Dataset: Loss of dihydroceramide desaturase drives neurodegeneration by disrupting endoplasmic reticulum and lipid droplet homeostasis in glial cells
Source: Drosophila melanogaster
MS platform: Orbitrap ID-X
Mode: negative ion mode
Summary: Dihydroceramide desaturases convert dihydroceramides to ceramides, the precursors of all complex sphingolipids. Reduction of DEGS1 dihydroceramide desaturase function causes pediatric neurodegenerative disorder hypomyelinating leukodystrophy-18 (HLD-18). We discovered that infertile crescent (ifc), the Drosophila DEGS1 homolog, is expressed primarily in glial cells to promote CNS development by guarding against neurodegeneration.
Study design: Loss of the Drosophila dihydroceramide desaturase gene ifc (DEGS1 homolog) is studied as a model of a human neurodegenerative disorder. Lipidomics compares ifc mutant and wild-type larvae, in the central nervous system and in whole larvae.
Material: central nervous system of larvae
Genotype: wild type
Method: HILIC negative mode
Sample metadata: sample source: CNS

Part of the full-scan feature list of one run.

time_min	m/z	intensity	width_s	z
2.58	127.040	1.9e3	26	-
2.58	104.035	1.9e3	85	-
2.58	160.015	1.8e3	35	-
2.61	141.030	7.4e3	11	-
2.61	133.041	5.7e3	44	-
2.61	156.041	4.4e3	13	-
2.61	136.863	3.3e3	7	-
2.61	170.024	2.9e3	18	-
2.64	134.893	2.3e4	41	-
2.64	169.098	6.4e3	7	-
2.64	110.025	6.0e3	24	-
2.64	101.061	5.0e3	15	-
2.64	170.997	4.8e3	28	-
2.64	142.051	4.7e3	28	-
2.64	144.057	4.4e3	42	-
2.64	94.013	4.3e3	22	-
2.64	169.834	3.7e3	18	-
2.64	187.072	3.7e3	17	-
2.64	130.051	3.3e3	22	-
2.64	136.040	2.9e3	15	-
2.64	185.082	2.4e3	37	-
2.64	117.046	2.4e3	29	-
2.64	158.047	2.3e3	17	-
2.64	68.996	2.3e3	29	-
2.64	146.025	2.2e3	54	-
2.64	171.832	2.1e3	13	-
2.64	152.046	2.1e3	37	-
2.67	157.052	1.5e4	39	-
2.67	125.036	6.7e3	18	-
2.67	173.009	6.6e3	9	-
2.67	130.957	6.5e3	9	-
2.67	114.935	5.8e3	20	-
2.67	137.035	5.6e3	15	-
2.67	171.067	5.3e3	26	-
2.67	167.837	4.9e3	22	-
2.67	132.020	4.8e3	11	-
2.67	136.943	4.5e3	13	-
2.67	146.046	4.2e3	15	-
2.67	142.041	4.1e3	11	-
2.67	137.892	4.1e3	33	-
2.67	162.031	3.9e3	20	-
2.67	154.026	3.6e3	33	-
2.67	356.135	3.4e3	9	-
2.67	124.040	3.1e3	20	-
2.67	129.092	3.1e3	26	-
2.67	143.071	2.8e3	15	-
2.67	123.056	2.3e3	28	-
2.67	196.073	2.3e3	26	-
2.67	123.020	2.2e3	35	-
2.67	139.938	2.1e3	37	-
2.67	304.015	1.9e3	16	-
2.67	144.030	1.8e3	18	-
2.70	276.932	1.4e4	26	-
2.70	210.932	1.4e4	22	-
2.70	258.921	9.8e3	29	-
2.70	94.979	8.0e3	24	-
2.70	172.063	7.7e3	57	-
2.70	147.030	7.6e3	15	-
2.70	136.890	7.0e3	20	-
2.70	134.864	6.2e3	17	-
2.70	109.942	4.7e3	26	-
2.70	232.925	4.3e3	24	-
2.70	139.051	3.5e3	33	-
2.70	117.030	3.3e3	20	-
2.70	110.940	3.3e3	33	-
2.70	392.112	3.2e3	11	-
2.70	286.912	2.9e3	15	-
2.70	154.087	2.9e3	44	-
2.70	161.045	2.6e3	33	-
2.70	158.082	2.4e3	37	-
2.70	157.025	2.1e3	20	-
2.70	476.201	2.0e3	16	-
2.70	169.062	1.9e3	31	-
2.73	208.986	1.9e4	69	1
2.73	312.908	1.6e4	28	1
2.73	135.895	1.2e4	31	-
2.73	155.046	8.8e3	22	-
2.73	105.019	3.7e3	16	-
2.73	440.873	3.6e3	24	-
2.73	209.934	3.6e3	22	-
2.73	196.062	3.4e3	30	-
2.73	119.947	3.4e3	15	-
2.73	158.036	3.2e3	41	-
2.73	173.057	3.1e3	22	-
2.73	417.180	2.6e3	24	-
2.73	242.176	2.6e3	102	-
2.73	153.007	2.5e3	15	-
2.73	138.019	2.3e3	90	-
2.73	142.998	2.2e3	31	-
2.73	217.073	1.8e3	44	-
2.77	293.176	1.4e4	42	-
2.77	169.098	7.8e3	7	-
2.77	73.029	7.5e3	59	-
2.77	132.954	5.0e3	9	-
2.77	142.051	4.5e3	7	-
2.77	187.097	4.5e3	28	-
2.77	146.046	4.4e3	13	-
2.77	122.036	4.3e3	24	-
2.77	311.912	4.0e3	24	-
2.77	243.057	3.5e3	9	-
2.77	164.046	2.7e3	39	-
2.77	257.925	2.7e3	57	-
2.77	105.046	2.7e3	17	-
2.77	178.062	2.5e3	16	-
2.77	277.931	2.3e3	22	-
2.77	77.014	2.1e3	24	-
2.77	231.087	2.0e3	20	-
2.77	329.153	1.8e3	37	-
2.80	130.957	1.0e4	61	-
2.80	325.184	9.0e3	79	-
2.80	68.013	8.7e3	20	-
2.80	172.063	8.2e3	17	-
2.80	329.923	6.7e3	26	-
2.80	136.051	5.9e3	24	-
2.80	118.041	4.7e3	43	-
2.80	181.052	4.2e3	52	-
2.80	153.030	3.8e3	41	-
2.80	135.045	3.6e3	18	-
2.80	275.935	3.2e3	22	-
2.80	127.015	2.9e3	18	-
2.80	173.045	2.6e3	50	-
2.80	245.103	2.6e3	24	-
2.80	223.029	2.5e3	15	-
2.80	225.026	2.4e3	18	-
2.80	434.894	2.4e3	18	-
2.80	425.014	2.3e3	7	-
2.80	155.036	2.3e3	18	-
2.80	306.077	2.2e3	31	-
2.80	229.072	2.1e3	26	-
2.80	257.240	2.1e3	64	-
2.80	243.124	2.0e3	48	-
2.80	113.024	1.8e3	33	-
2.80	182.047	1.8e3	24	-
2.80	200.056	1.8e3	9	-
2.83	306.058	1.3e4	11	-
2.83	111.019	6.4e3	11	-
2.83	97.040	5.8e3	18	-
2.83	383.013	5.3e3	9	-
2.83	75.009	4.2e3	13	-
2.83	128.999	3.6e3	13	-
2.83	102.056	3.5e3	26	-
2.83	172.028	3.1e3	22	-
2.83	115.076	3.1e3	7	-
2.83	393.278	2.3e3	32	-
2.83	112.040	2.1e3	48	-
2.83	152.035	2.0e3	22	-
2.86	110.025	9.9e3	13	-
2.86	279.032	7.4e3	15	1
2.86	173.494	6.9e3	20	-
2.86	137.035	5.8e3	22	-
2.86	251.079	4.8e3	13	-
2.86	136.863	4.6e3	15	-
2.86	101.061	3.7e3	26	-
2.86	130.996	3.4e3	15	-
2.86	145.050	3.0e3	52	-
2.86	139.051	2.9e3	47	-
2.86	115.040	2.9e3	18	-
2.86	156.056	2.5e3	26	-
2.86	80.975	2.1e3	81	-
2.86	176.023	2.0e3	16	-
2.86	140.035	1.9e3	39	-
2.89	92.927	6.0e3	41	-
2.89	133.041	5.8e3	30	-
2.89	226.993	5.0e3	22	-
2.89	125.900	4.4e3	29	-
2.89	144.020	3.2e3	48	-
2.89	110.940	3.2e3	20	-
2.89	129.092	3.1e3	13	-
2.89	154.017	2.9e3	18	-
2.89	205.075	2.7e3	15	-
2.89	136.040	2.6e3	32	-
2.89	142.972	2.3e3	18	-
2.92	141.030	9.1e3	30	-
2.92	85.004	4.9e3	37	-
2.92	117.019	4.6e3	20	-
2.92	124.040	2.6e3	11	-
2.92	135.030	2.2e3	22	-
2.95	142.051	4.3e3	13	-
2.95	112.004	4.2e3	19	-
2.95	101.024	3.4e3	11	-
2.95	89.969	2.9e3	11	-
2.95	154.087	2.9e3	17	-
2.95	108.020	2.8e3	17	-
2.95	142.041	2.7e3	9	-
2.95	94.005	2.6e3	11	-
2.95	111.937	2.3e3	28	-
2.98	219.077	5.5e3	15	-
2.98	140.976	4.6e3	13	-
2.98	130.051	3.5e3	17	-
2.98	122.025	2.4e3	19	-
3.01	91.030	2.3e4	17	-
3.01	164.071	3.4e3	52	-
3.04	157.077	4.4e3	17	-
3.04	109.041	3.7e3	11	-
3.04	94.013	3.7e3	11	-
3.04	129.055	3.6e3	13	-
3.04	75.009	3.0e3	8	-
3.07	125.900	4.5e3	21	-
3.07	125.946	2.7e3	19	-
3.10	142.973	6.4e3	30	-
3.10	89.970	5.0e3	23	-
3.10	94.005	2.5e3	41	-
3.10	144.970	2.3e3	24	-
3.14	140.976	5.7e3	17	-
3.14	123.949	2.8e3	17	-
3.14	139.938	2.3e3	15	-
3.14	124.040	1.9e3	17	-
3.17	135.056	2.1e3	9	-
3.20	155.046	4.3e3	8	-
3.20	94.013	3.6e3	8	-
3.20	75.009	3.1e3	8	-
3.20	154.018	3.1e3	23	-
3.20	146.046	3.0e3	17	-
3.20	74.940	2.6e3	35	-
3.20	154.087	2.4e3	13	-
3.20	128.999	2.3e3	8	-
3.23	157.052	1.1e4	8	-
3.23	105.019	3.9e3	21	-
3.23	114.056	3.3e3	15	-
3.23	158.036	3.2e3	17	-
3.23	120.057	3.2e3	28	-
3.23	144.020	3.2e3	8	-
3.23	115.040	2.6e3	39	-
3.23	94.030	1.9e3	21	-
3.26	134.047	8.1e3	15	-
3.26	109.942	7.0e3	39	-
3.26	136.863	5.7e3	19	-
3.26	132.929	5.2e3	13	-
3.26	144.057	3.4e3	32	-
3.26	122.036	3.0e3	15	-
3.26	101.024	2.8e3	8	-
3.26	202.043	2.6e3	19	-
3.26	136.948	1.9e3	59	-
3.29	132.020	5.0e3	9	-
3.29	205.075	3.3e3	19	-
3.29	109.041	2.7e3	13	-
3.32	200.048	9.9e3	9	-
3.32	128.034	8.9e3	11	-
3.32	108.020	3.1e3	15	-
3.32	153.030	2.5e3	7	-
3.32	147.044	2.5e3	11	-
3.32	93.019	2.3e3	15	-
3.32	111.937	2.2e3	28	-
3.32	132.946	2.1e3	22	-
3.32	158.047	1.9e3	60	-
3.32	91.040	1.9e3	32	-
3.35	164.069	1.9e4	6	-
3.35	137.940	1.7e4	63	-
3.35	134.047	8.9e3	11	-
3.35	130.041	7.2e3	241	-
3.35	155.046	7.1e3	9	-
3.35	283.259	6.2e3	37	-
3.35	143.035	5.7e3	54	-
3.35	137.035	5.3e3	13	-
3.35	135.895	4.8e3	15	-
3.35	162.982	4.6e3	39	-
3.35	112.051	4.3e3	15	-
3.35	99.009	4.3e3	41	-
3.35	112.004	4.2e3	15	-
3.35	75.009	4.2e3	11	-
3.35	172.028	3.3e3	15	-
3.35	111.056	3.3e3	26	-
3.35	171.102	3.1e3	43	-
3.35	110.940	2.9e3	26	-
3.35	154.026	2.9e3	30	-
3.35	105.046	2.6e3	20	-
3.35	139.938	2.5e3	22	-
3.35	434.894	2.3e3	19	-
3.35	84.009	2.2e3	19	-
3.35	117.056	1.9e3	28	-
3.39	208.935	1.5e4	20	-
3.39	141.030	1.1e4	46	-
3.39	135.943	9.1e3	26	-
3.39	97.040	6.7e3	17	-
3.39	136.863	6.5e3	17	-
3.39	147.030	5.9e3	28	-
3.39	210.932	5.7e3	20	-
3.39	133.041	5.6e3	19	-
3.39	132.929	5.1e3	15	-
3.39	146.046	3.9e3	15	-
3.39	128.999	3.9e3	20	-
3.39	142.998	3.9e3	19	-
3.39	130.051	3.6e3	17	-
3.39	148.051	3.3e3	20	-
3.39	201.052	3.2e3	17	-
3.39	102.056	3.2e3	17	-
3.39	173.009	3.1e3	24	-
3.39	313.909	3.1e3	22	-
3.39	130.996	2.8e3	13	-
3.39	71.014	2.7e3	22	-
3.39	132.030	2.6e3	15	-
3.39	120.020	2.1e3	95	-
3.39	329.153	2.0e3	13	-
3.42	114.936	2.4e4	11	-
3.42	94.925	2.1e4	65	-
3.42	147.045	9.2e3	11	-
3.42	94.924	4.2e3	35	-
3.42	125.035	4.1e3	15	-
3.42	132.954	3.9e3	17	-
3.42	151.026	2.3e3	11	-
3.42	144.030	2.2e3	13	-
3.42	132.056	2.2e3	19	-
3.42	158.082	2.1e3	34	-
3.42	133.052	2.1e3	41	-
3.42	119.947	2.1e3	13	-
3.42	123.056	1.8e3	19	-
3.42	184.028	1.8e3	63	-
3.45	202.045	2.4e4	15	-
3.45	170.997	4.5e3	13	-
3.45	84.020	3.0e3	19	-
3.45	119.035	2.3e3	22	-
3.45	108.902	2.0e3	24	-
3.45	127.897	1.9e3	39	-
3.48	198.954	1.3e4	60	-
3.48	140.976	4.8e3	13	-
3.48	142.973	4.4e3	7	-
3.48	116.072	3.9e3	9	-
3.48	154.018	2.7e3	22	-
3.48	108.020	2.3e3	19	-
3.48	94.030	2.0e3	26	-
3.51	134.866	8.4e3	67	-
3.51	142.051	4.5e3	7	-
3.51	132.866	4.1e3	59	-
3.51	205.075	3.8e3	20	-
3.51	228.990	3.7e3	19	-
3.51	118.041	3.4e3	11	-
3.51	197.958	3.4e3	34	-
3.51	142.041	3.0e3	34	-
3.51	164.012	2.7e3	11	-
3.51	254.939	2.2e3	58	-
3.54	70.946	1.9e4	49	-
3.54	226.993	1.5e4	28	-
3.54	156.041	1.1e4	65	-
3.54	290.776	6.4e3	54	-
3.54	162.982	5.9e3	28	-
3.54	70.945	5.1e3	43	-
3.54	72.942	4.3e3	49	-
3.54	110.025	4.2e3	15	-
3.54	125.900	4.1e3	7	-
3.54	246.053	3.2e3	49	-
3.54	132.954	2.9e3	13	-
3.54	125.946	2.7e3	26	-
3.54	134.061	2.4e3	65	-
3.57	288.779	2.3e4	54	-
3.57	134.865	1.0e4	67	-
3.57	96.968	6.5e3	7	-
3.57	252.942	5.4e3	58	-
3.57	85.004	4.6e3	28	-
3.57	195.976	2.6e3	19	-
3.57	111.009	2.5e3	13	-
3.60	169.098	1.2e4	58	-
3.60	140.976	7.0e3	7	-
3.60	142.973	6.9e3	7	-
3.60	123.949	2.9e3	26	-
3.60	74.940	2.8e3	13	-
3.60	144.970	2.4e3	11	-
3.63	72.943	1.7e4	49	-
3.63	87.973	8.0e3	45	-
3.63	94.013	3.8e3	20	-
3.63	187.097	2.8e3	15	-
3.63	152.996	2.6e3	22	-
3.63	106.923	2.0e3	15	-
3.67	173.009	6.9e3	9	-
3.67	182.057	4.6e3	6	-
3.67	131.046	4.2e3	9	-
3.67	109.041	2.9e3	7	-
3.70	116.035	1.9e4	54	-
3.70	170.997	9.3e3	13	-
3.70	142.998	8.5e3	19	-
3.70	102.020	8.0e3	73	-
3.70	132.030	7.2e3	7	-
3.70	179.053	6.8e3	9	-
3.70	226.013	6.2e3	30	-
3.70	117.019	6.2e3	39	-
3.70	228.990	5.6e3	11	-
3.70	67.030	5.3e3	7	-
3.70	101.024	4.5e3	28	-
3.70	153.030	3.5e3	15	-
3.70	116.034	3.0e3	65	-
3.70	130.014	2.6e3	15	-
3.70	93.035	2.5e3	19	-
3.70	122.025	2.4e3	35	-
3.70	145.051	2.4e3	31	-
3.70	144.030	2.3e3	31	-
3.70	117.030	2.2e3	69	-
3.70	81.046	2.2e3	11	-
3.70	68.996	2.1e3	33	-
3.70	228.010	2.0e3	28	-
3.70	104.035	1.8e3	89	-
3.73	319.097	2.5e4	7	-
3.73	114.020	9.5e3	135	-
3.73	88.003	7.1e3	9	-
3.73	132.929	7.1e3	15	-
3.73	116.928	7.0e3	11	-
3.73	187.061	6.9e3	6	-
3.73	159.031	6.6e3	71	-
3.73	293.114	6.2e3	7	-
3.73	129.055	4.4e3	9	-
3.73	142.041	4.4e3	13	-
3.73	115.076	4.1e3	9	-
